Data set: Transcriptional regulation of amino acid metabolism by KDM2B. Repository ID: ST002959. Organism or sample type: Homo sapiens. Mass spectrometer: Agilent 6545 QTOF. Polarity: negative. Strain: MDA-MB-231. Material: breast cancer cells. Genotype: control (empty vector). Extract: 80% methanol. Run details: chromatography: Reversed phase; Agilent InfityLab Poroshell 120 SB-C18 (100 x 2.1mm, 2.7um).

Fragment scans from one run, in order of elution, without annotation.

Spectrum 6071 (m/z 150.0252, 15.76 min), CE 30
strong (>30%): 105.0158 104.0195 131.0123
medium (5-30%): 130.0166
weak (<5%): 52.0658

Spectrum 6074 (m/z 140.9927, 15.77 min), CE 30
strong (>30%): 67.9804 77.9249 59.2475 60.4882 52.8379

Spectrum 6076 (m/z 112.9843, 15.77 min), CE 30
strong (>30%): 68.9943
medium (5-30%): 112.9849
weak (<5%): 71.4944

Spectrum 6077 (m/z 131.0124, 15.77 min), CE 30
strong (>30%): 70.6364 131.0123 109.1584 122.5503 54.9166

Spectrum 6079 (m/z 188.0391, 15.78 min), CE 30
strong (>30%): 100.9520 144.9424
medium (5-30%): 58.9931 125.0959 166.9918 57.9968 99.9244 169.0076 102.9988 141.8673 81.0851

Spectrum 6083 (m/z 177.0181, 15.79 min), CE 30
strong (>30%): 113.0008 92.9939 132.0121 131.0143 177.0173
medium (5-30%): 129.9998 157.0078 133.0295 58.9686 67.0330 151.9229 69.0041

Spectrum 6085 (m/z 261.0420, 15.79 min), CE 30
strong (>30%): 130.0167 131.0123
medium (5-30%): 129.0198 218.0310 217.0329 261.0437 243.0307 244.0258
weak (<5%): 219.0266 216.0382

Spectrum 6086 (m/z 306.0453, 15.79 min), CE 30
strong (>30%): 175.0192 174.0243 288.0337 234.1845
medium (5-30%): 131.0123 287.0394 289.0334 262.0390 130.0153 173.0271 244.0253 263.0342 235.1899 245.0231 261.0398 243.0309
weak (<5%): 266.9881 145.0285 306.0432 218.0311 220.9831 264.9924

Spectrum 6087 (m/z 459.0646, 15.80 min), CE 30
strong (>30%): 459.0641 415.0724
medium (5-30%): 416.0767
weak (<5%): 70.9981 398.9914 386.3222 354.9792 59.0155

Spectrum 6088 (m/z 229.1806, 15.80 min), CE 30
strong (>30%): 59.0125
medium (5-30%): 229.1810 208.9847 92.9947 99.9244
weak (<5%): 142.9911 185.8743 180.9900 81.9169 118.9119

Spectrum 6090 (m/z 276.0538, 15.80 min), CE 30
strong (>30%): 131.0123 130.0153 145.0284 144.0314
medium (5-30%): 232.0474 233.0429 276.0550 258.0413 129.0198 231.0518 244.0289 234.1875
weak (<5%): 192.9875 143.0342 259.0378 245.0231

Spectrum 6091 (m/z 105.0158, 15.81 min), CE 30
strong (>30%): 71.5500 72.0045 101.2467 54.2958 65.2510 54.8757

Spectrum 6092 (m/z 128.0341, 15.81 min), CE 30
strong (>30%): 128.0345 114.9945 82.2860
medium (5-30%): 61.3738 87.4363

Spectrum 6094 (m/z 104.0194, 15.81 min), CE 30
strong (>30%): 70.4419 97.7227
medium (5-30%): 72.8299 64.7835 65.3546 51.7395 96.7956 81.9050

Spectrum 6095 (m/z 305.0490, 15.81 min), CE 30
strong (>30%): 174.0241 287.0392 234.1877 175.0190 288.0335 173.0268
medium (5-30%): 262.0386 130.0165 261.0427 131.0121 286.0403 244.0256 243.0304 145.0285 244.9831 264.9924
weak (<5%): 129.0199 216.9905 220.9831 258.0455 144.0314 181.0085

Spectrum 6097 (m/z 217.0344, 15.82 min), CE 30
strong (>30%): 217.0330
medium (5-30%): 172.0275 86.0084 87.0051 171.0306 144.0316
weak (<5%): 200.0196 199.0225 143.0349 85.0125 197.0033 174.0440 136.0067

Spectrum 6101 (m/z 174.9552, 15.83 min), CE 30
strong (>30%): 146.9592
medium (5-30%): 174.9559 160.9757 118.9647 154.9916
weak (<5%): 111.0053

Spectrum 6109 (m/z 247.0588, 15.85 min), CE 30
strong (>30%): 247.0577 202.0198 174.0241 201.0216 218.0307 173.0266
medium (5-30%): 217.0360 219.0284 176.9972 226.9951 130.0167 102.0037 87.0052 130.9910 220.0296 101.0210 102.9998 216.0386 184.0017 206.9875 116.0189 94.9938

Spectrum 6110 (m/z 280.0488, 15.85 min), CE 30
strong (>30%): 131.0121 218.0309 149.0236 130.0152 148.0264 219.0269
medium (5-30%): 217.0330 147.0066 262.0387 233.0432 58.0308 238.9924 76.0214

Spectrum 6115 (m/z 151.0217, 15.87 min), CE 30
strong (>30%): 105.0158 131.0124
medium (5-30%): 104.0195 130.0153
weak (<5%): 107.8749

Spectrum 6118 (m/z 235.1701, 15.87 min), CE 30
strong (>30%): 235.1700
medium (5-30%): 102.9999 189.0362 218.0310 217.0328 233.1539 214.9944 159.0065 174.0244
weak (<5%): 131.0123 105.0159 104.0196 188.0395 194.9863 170.9858 151.0000 145.0285 89.0042 191.0141 107.0108 87.0052 158.0467

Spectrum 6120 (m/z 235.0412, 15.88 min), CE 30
strong (>30%): 102.9998 189.0364 218.0314 217.0330 188.0395
medium (5-30%): 233.1548 214.9938 102.0037 174.0244 159.0065 235.0435 104.0196 194.9863 173.0270 105.0159 71.9813 131.0123 89.0042 145.0269 158.0109 166.9918 130.0153

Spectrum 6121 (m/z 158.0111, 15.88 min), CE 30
strong (>30%): 130.0154 131.0124
medium (5-30%): 158.0110 114.9877 129.0200 102.9869
weak (<5%): 86.9929 113.0590 149.0220 104.0196

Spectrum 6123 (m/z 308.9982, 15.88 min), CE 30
strong (>30%): 308.9945 288.9915 290.0334 291.0339 292.0160

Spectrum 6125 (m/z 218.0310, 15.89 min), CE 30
strong (>30%): 218.0311
medium (5-30%): 173.0248 172.0275 87.0051
weak (<5%): 144.0314 86.0085 145.0280 200.0190 201.0160 171.0303 71.0793 89.0034

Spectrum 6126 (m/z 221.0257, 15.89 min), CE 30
strong (>30%): 175.0190 174.0239
medium (5-30%): 131.0121 145.0280 89.0036 154.9921 176.0185 185.8743
weak (<5%): 191.0141 130.0153 113.0008 92.9947 103.9191 144.0314 203.0149 137.0005 173.0227 58.9931 202.0172 157.0078

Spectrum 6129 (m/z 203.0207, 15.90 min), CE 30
strong (>30%): 158.0108 157.0152
medium (5-30%): 130.0166 129.0198

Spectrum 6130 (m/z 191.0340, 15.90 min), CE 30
strong (>30%): 102.9473 146.9373
medium (5-30%): 58.9932 103.9190
weak (<5%): 130.0167 87.9238 111.0074 170.9858 105.0159

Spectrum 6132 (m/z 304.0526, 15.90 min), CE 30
strong (>30%): 174.0242 173.0268 287.0393 286.0417 234.1837
medium (5-30%): 144.0317 130.0168 175.0197 261.0438 145.0285 243.0309 172.0297 264.9925 131.0123 242.0349 244.9831 260.0465 258.0416 154.9916 129.0199 159.0446 216.9905

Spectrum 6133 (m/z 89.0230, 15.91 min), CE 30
strong (>30%): 89.0234
medium (5-30%): 70.8457

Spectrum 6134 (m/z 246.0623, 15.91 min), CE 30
strong (>30%): 246.0632
medium (5-30%): 201.0217 173.0269 218.0307 217.0334 180.9900 219.0269 200.0249 226.9919 204.9882 216.0386 176.9972 172.0318 101.0210 115.0191 130.9910 224.9940
weak (<5%): 87.0052 100.0249 129.0199 130.0153 178.9905

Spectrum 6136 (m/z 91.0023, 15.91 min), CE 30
strong (>30%): 70.6268 76.3487 59.6204 65.4288 66.6226 65.1666 70.8553

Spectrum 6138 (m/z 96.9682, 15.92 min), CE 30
strong (>30%): 78.9574
weak (<5%): 79.9557

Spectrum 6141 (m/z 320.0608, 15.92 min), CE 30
strong (>30%): 175.0191 302.0503 174.0244 188.0390 189.0359 288.0330
medium (5-30%): 131.0121 301.0572 303.0489 276.0551 287.0397 130.0167 289.0334 277.0497 214.9943 173.0270 258.0455 244.0258 245.0231 232.9858 145.0285 298.9919

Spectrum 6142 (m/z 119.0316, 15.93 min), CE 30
strong (>30%): 72.9444 111.1696 55.0752 93.6953 78.0810 50.6240 56.4202 65.7285

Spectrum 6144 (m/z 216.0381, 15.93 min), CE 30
strong (>30%): 216.0386
medium (5-30%): 171.0305 86.0085
weak (<5%): 199.0224 143.0349 87.0052 152.9960 198.0275 85.0125 176.9949 170.0333 133.0091 194.9863 130.0153 111.0075 113.0031 91.0449 118.9070 154.1458 119.1558

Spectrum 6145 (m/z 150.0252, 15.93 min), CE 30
strong (>30%): 105.0159 104.0195 131.0124
medium (5-30%): 130.0163
weak (<5%): 129.0199 57.9570 117.0366

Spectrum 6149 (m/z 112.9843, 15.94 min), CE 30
strong (>30%): 68.9944
medium (5-30%): 70.3663 112.9837

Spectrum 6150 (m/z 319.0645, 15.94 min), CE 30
strong (>30%): 174.0242 301.0519 188.0391 175.0193 173.0267 302.0498 214.9943 130.0167 287.0397 187.0432 278.9887
medium (5-30%): 131.0123 189.0364 276.0551 288.0340 275.0574 298.9919 258.9996 300.0588 144.0314 194.9863 245.0268

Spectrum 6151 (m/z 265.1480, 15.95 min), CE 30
strong (>30%): 265.1479
medium (5-30%): 96.9585 219.0264 131.0124
weak (<5%): 133.0164 112.9839 244.9831 247.0252 102.9998 218.0311 175.0194 221.0298 233.0432 216.9905 68.9943 204.9910 194.9889 178.9928 132.0209 224.9972 79.9550 65.0251

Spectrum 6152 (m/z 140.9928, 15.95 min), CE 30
strong (>30%): 134.1572 59.0452 65.2395 90.2663 74.4858 79.6885 77.7965

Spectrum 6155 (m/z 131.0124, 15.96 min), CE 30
strong (>30%): 55.1726 87.9348 61.8550 59.9805 65.2525

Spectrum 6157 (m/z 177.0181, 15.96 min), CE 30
strong (>30%): 92.9939 113.0009 132.0122 131.0139 177.0173
medium (5-30%): 130.0167 147.9631 145.0285 117.0198 53.0257 59.9537

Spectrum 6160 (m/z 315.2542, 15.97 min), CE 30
strong (>30%): 315.2546
medium (5-30%): 297.2433
weak (<5%): 59.0125 313.2417 112.9837 294.9773 269.2115 228.9902 254.9866 191.0116 171.0049 182.1853 71.0254

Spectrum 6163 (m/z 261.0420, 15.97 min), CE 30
strong (>30%): 130.0167 131.0123
medium (5-30%): 129.0198 218.0311 217.0330 261.0438 243.0309 244.0258
weak (<5%): 219.0266 216.0390 242.0349

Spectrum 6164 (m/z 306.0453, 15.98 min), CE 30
strong (>30%): 175.0194 174.0223 288.0338
medium (5-30%): 289.0330 287.0392 131.0124 262.0386 234.1843 173.0270 130.0156 244.0254 263.0353 145.0285 266.9881 261.0398 218.0311
weak (<5%): 243.0309 245.0231 216.9905 264.9883 235.1905 306.0432

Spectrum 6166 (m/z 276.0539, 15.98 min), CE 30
strong (>30%): 131.0123 130.0167 145.0284 144.0314
medium (5-30%): 232.0473 233.0428 276.0544 258.0418 129.0199 231.0515
weak (<5%): 244.0287 192.9898 234.1850 259.0389 143.0347 257.0457

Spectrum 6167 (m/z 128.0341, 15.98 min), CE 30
strong (>30%): 128.0345
medium (5-30%): 72.0718 66.9965 83.0488

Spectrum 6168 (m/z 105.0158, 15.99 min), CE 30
strong (>30%): 72.2923 102.4320 77.8499 75.0025

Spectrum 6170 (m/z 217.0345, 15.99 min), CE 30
strong (>30%): 217.0330
medium (5-30%): 172.0276 86.0085 171.0304 87.0051 144.0315
weak (<5%): 200.0200 199.0224 143.0349 85.0125 72.1008 130.0153 174.0418 131.0123 161.1174

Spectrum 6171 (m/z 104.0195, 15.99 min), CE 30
strong (>30%): 70.4419
medium (5-30%): 97.7153 54.5177 75.3115

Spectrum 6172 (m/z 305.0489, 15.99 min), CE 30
strong (>30%): 174.0244 287.0396 175.0193 288.0341 173.0270
medium (5-30%): 234.1844 262.0391 130.0167 131.0122 261.0442 243.0305 244.0257 286.0427 244.9825 264.9911 145.0285 220.9831
weak (<5%): 216.9905 154.9916 144.0314 129.0199 181.0062

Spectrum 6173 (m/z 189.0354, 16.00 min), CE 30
strong (>30%): 100.9521 58.9933 57.9970 101.9509
medium (5-30%): 144.9424 104.0196 145.9406 128.9949 131.0123 144.0314 173.1242 77.9014 137.0355 148.9858 92.8757

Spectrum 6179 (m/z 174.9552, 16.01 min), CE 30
strong (>30%): 146.9593
medium (5-30%): 174.9555 118.9648 160.9763 154.9916
weak (<5%): 111.0053

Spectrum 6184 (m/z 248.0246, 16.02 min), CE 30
strong (>30%): 202.0199 174.0244 203.0147 175.0196 218.0310
medium (5-30%): 219.0260 201.0218 173.0269 220.0293 217.0333 184.0015 221.0264 228.9902 102.9998 102.0037 112.9837 131.0123 206.9875 130.0167 176.9972 231.0517
weak (<5%): 157.0096

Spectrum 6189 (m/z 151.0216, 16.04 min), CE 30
strong (>30%): 105.0159
medium (5-30%): 131.0125 104.0196 130.0153 70.9822
weak (<5%): 92.9276 89.1126

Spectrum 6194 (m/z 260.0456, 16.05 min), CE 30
strong (>30%): 130.0167 129.0199
medium (5-30%): 131.0123 217.0329 243.0309 218.0313 216.0385 242.0353 260.0461 128.0233
weak (<5%): 174.9972

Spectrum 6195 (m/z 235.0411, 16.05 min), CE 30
strong (>30%): 102.9998 189.0360 218.0314 217.0332 188.0392
medium (5-30%): 214.9941 235.0420 102.0037 159.0065 104.0196 174.0244 175.0194 89.0034 145.0285 170.9879 216.0386 194.9889 191.0141 151.0000 130.0167 105.0159 130.9939

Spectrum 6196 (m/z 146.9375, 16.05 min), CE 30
strong (>30%): 102.9473 87.9238 85.8770

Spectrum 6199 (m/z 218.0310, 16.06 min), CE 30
strong (>30%): 218.0311
medium (5-30%): 173.0225 172.0274 87.0052
weak (<5%): 144.0313 145.0284 86.0085 200.0195 201.0155 171.0303 71.9813 199.0251

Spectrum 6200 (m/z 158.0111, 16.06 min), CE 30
strong (>30%): 130.0165 131.0122
medium (5-30%): 158.0105 129.0197 114.9875 102.9879
weak (<5%): 86.9921 97.0644 92.9947 112.0048 149.0220 105.0159 148.0263

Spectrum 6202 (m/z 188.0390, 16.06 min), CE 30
strong (>30%): 100.9518 144.9424 99.9244 57.9968
medium (5-30%): 116.9946 166.9918 115.9194 125.0959 141.8673 58.9931 93.9539 87.8878 112.0048

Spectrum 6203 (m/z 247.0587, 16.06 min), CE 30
strong (>30%): 247.0584 202.0173 174.0225 201.0217 173.0271 218.0313
medium (5-30%): 217.0331 219.0305 220.0302 226.9926 102.9998 102.0037 184.0017 87.0052 176.9972 206.9875 156.0123 130.0167 130.9910 115.0191 101.0210 198.9984
